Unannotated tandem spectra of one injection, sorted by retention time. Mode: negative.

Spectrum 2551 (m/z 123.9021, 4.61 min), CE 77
40.957 | 160; 41.999 | 352; 61.988 | 1150; 94.030 | 370; 123.902 | 9999

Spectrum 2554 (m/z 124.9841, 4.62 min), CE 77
45.994 | 435; 61.988 | 9999

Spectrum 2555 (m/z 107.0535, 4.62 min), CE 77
76.040 | 9999; 107.054 | 4394

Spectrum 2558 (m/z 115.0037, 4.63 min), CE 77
41.003 | 1439; 43.019 | 1013; 44.998 | 1199; 71.014 | 9999; 115.004 | 4411

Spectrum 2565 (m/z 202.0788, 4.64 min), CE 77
59.014 | 9999; 61.988 | 1028; 159.033 | 416; 174.993 | 472

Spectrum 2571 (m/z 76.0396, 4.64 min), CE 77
48.357 | 199; 48.392 | 173; 49.363 | 166; 49.575 | 239; 50.938 | 181; 58.029 | 309; 61.850 | 181; 67.333 | 178; 72.252 | 172; 76.040 | 9999

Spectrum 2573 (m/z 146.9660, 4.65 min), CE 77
61.988 | 9999

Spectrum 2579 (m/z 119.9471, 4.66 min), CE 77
61.988 | 9999; 79.957 | 592; 119.947 | 555

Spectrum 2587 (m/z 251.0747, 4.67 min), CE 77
54.772 | 442; 56.064 | 498; 61.988 | 9999; 69.836 | 456; 72.225 | 445; 85.407 | 452; 103.383 | 443; 120.225 | 536; 125.641 | 425; 168.738 | 456; 179.465 | 506; 198.335 | 525; 205.710 | 424; 221.185 | 453

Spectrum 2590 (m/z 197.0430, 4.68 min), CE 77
45.994 | 446; 61.988 | 9999; 178.984 | 823

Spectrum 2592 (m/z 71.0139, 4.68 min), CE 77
41.003 | 1687; 41.055 | 381; 43.019 | 449; 46.076 | 285; 47.714 | 304; 50.885 | 299; 61.275 | 299; 65.398 | 301; 71.014 | 9999

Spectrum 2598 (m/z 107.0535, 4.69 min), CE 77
76.040 | 9999; 107.054 | 3784

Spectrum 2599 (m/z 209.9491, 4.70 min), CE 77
61.988 | 9999; 152.996 | 404; 209.949 | 3371

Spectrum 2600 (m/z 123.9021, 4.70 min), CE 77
41.999 | 371; 58.991 | 150; 61.988 | 899; 94.030 | 336; 96.080 | 152; 101.884 | 143; 123.902 | 9999

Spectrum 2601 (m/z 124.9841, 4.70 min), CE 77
61.988 | 9999

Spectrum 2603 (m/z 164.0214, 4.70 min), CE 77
41.999 | 961; 61.988 | 1136; 63.962 | 5639; 70.964 | 703; 72.046 | 2788; 82.025 | 694; 90.010 | 1366; 98.004 | 748; 107.013 | 816; 117.021 | 2272; 120.046 | 749; 134.024 | 9999; 164.021 | 9750

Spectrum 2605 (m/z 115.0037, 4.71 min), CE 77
41.003 | 1068; 43.019 | 768; 44.998 | 860; 71.014 | 9999; 115.004 | 4255

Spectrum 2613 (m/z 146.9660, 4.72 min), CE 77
61.988 | 9999

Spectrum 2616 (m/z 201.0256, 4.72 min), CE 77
59.014 | 9999; 157.036 | 637; 201.026 | 1340

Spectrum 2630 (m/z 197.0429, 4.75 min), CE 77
61.988 | 9999; 178.984 | 897

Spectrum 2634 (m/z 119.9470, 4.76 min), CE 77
45.994 | 457; 61.988 | 9999; 119.947 | 650

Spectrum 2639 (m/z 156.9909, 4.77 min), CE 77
59.014 | 9999; 112.923 | 3034

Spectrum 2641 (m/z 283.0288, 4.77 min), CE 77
57.976 | 401; 59.014 | 9839; 61.988 | 1781; 140.000 | 418; 157.036 | 1134; 159.015 | 415; 160.008 | 618; 201.025 | 9999; 249.050 | 638

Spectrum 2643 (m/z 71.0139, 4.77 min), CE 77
41.003 | 1863; 43.019 | 406; 44.014 | 391; 44.780 | 336; 48.792 | 361; 52.903 | 320; 56.214 | 308; 71.014 | 9999

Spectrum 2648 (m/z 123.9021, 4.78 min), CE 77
41.999 | 333; 61.988 | 572; 94.030 | 274; 123.902 | 9999

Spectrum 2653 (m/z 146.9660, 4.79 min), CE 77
61.988 | 9999

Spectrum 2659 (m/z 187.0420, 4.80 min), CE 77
43.000 | 1341; 59.014 | 490; 61.988 | 492; 71.014 | 584; 115.021 | 9999; 159.015 | 449; 187.042 | 9223

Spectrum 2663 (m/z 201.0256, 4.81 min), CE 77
59.014 | 9999; 157.036 | 700; 201.026 | 1062

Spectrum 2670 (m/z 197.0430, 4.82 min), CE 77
61.988 | 9999; 178.984 | 463

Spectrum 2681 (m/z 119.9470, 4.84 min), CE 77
61.988 | 9999; 79.957 | 676; 119.947 | 421

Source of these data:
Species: Mus musculus
Instrument: Thermo orbitrap exploris 240
Sample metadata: treatment: 13C-labelled BCAA (Leu, Ile, Val) tracer; material: differentiated brown adipocytes; time: 2 h; genotype: control (empty vector); chromatography: HILIC; ACQUITY UPLC BEH Amide (100 × 2.1mm, 1.7um); Cell
Title: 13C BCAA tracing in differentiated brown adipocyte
